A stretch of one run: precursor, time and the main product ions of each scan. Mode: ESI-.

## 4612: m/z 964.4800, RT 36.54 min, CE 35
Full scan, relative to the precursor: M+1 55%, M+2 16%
381.354 : 2, 446.248 : 1, 527.258 : 3, 634.365 : 1, 711.562 : 100, 736.389 : 1, 737.685 : 2, 817.388 : 1, 818.368 : 3, 892.485 : 2, 919.737 : 8, 920.547 : 3, 928.509 : 1, 946.416 : 9

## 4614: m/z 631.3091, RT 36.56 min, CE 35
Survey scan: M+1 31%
223.077 : 1, 224.085 : 9, 225.105 : 1, 243.134 : 4, 259.198 : 7, 387.320 : 9, 484.129 : 1, 502.327 : 100, 541.347 : 2, 569.497 : 4, 587.505 : 10, 613.338 : 29

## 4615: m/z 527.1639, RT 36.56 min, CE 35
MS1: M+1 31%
208.160 : 3, 252.146 : 100, 256.088 : 2, 274.095 : 17, 306.087 : 3, 324.235 : 1, 509.212 : 3

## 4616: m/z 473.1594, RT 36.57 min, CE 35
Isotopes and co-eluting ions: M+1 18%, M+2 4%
171.942 : 4, 208.145 : 4, 217.227 : 4, 220.013 : 100, 220.995 : 46, 233.182 : 4, 252.103 : 47, 253.133 : 63, 386.323 : 6, 427.976 : 10, 430.411 : 21, 453.470 : 7, 455.308 : 4, 456.435 : 17

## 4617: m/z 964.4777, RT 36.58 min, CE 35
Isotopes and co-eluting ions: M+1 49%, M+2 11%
573.461 : 2, 711.412 : 100, 732.410 : 2, 749.392 : 3, 763.632 : 2, 818.786 : 8, 876.525 : 15, 892.810 : 3, 920.118 : 6, 928.303 : 4, 934.216 : 2, 944.062 : 4, 945.388 : 3, 946.284 : 12

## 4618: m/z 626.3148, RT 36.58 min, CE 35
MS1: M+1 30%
241.118 : 45, 326.270 : 12, 327.255 : 28, 366.223 : 42, 367.363 : 6, 384.302 : 69, 395.363 : 4, 413.364 : 35, 479.368 : 13, 495.322 : 13, 512.320 : 11, 592.282 : 4, 608.350 : 100, 609.438 : 23

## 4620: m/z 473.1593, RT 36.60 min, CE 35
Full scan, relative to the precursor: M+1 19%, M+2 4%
164.157 : 6, 208.210 : 2, 220.140 : 100, 221.104 : 58, 252.195 : 71, 253.149 : 70, 288.122 : 5, 315.679 : 3, 349.417 : 8, 356.400 : 3, 386.333 : 3, 427.721 : 9, 430.111 : 39, 456.284 : 13

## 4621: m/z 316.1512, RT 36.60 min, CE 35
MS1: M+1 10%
96.004 : 9, 112.979 : 1, 114.022 : 6, 130.057 : 1, 130.944 : 9, 183.106 : 4, 185.049 : 44, 201.160 : 100, 227.176 : 2, 298.149 : 28, 299.164 : 3

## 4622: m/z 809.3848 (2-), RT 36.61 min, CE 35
787.572 : 100, 799.955 : 1, 901.609 : 1

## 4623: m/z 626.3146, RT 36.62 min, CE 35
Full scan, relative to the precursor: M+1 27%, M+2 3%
241.046 : 40, 326.273 : 11, 327.150 : 24, 366.339 : 40, 384.240 : 64, 413.337 : 32, 479.347 : 11, 495.378 : 18, 497.433 : 7, 512.355 : 7, 592.415 : 7, 607.702 : 6, 608.366 : 100, 609.420 : 23

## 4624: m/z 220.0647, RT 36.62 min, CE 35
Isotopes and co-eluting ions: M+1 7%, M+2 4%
70.968 : 2, 128.031 : 44, 129.125 : 11, 148.079 : 8, 149.087 : 1, 172.004 : 100, 173.103 : 21, 176.046 : 19, 177.028 : 4, 202.087 : 2

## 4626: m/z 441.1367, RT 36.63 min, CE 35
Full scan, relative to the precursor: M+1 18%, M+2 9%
172.089 : 3, 220.048 : 100, 252.184 : 18, 396.774 : 1, 397.442 : 2, 423.103 : 2

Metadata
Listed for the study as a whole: food metagenome, blank sample
Mass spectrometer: LTQ-FT (Thermo Fisher Scientific)
Sample: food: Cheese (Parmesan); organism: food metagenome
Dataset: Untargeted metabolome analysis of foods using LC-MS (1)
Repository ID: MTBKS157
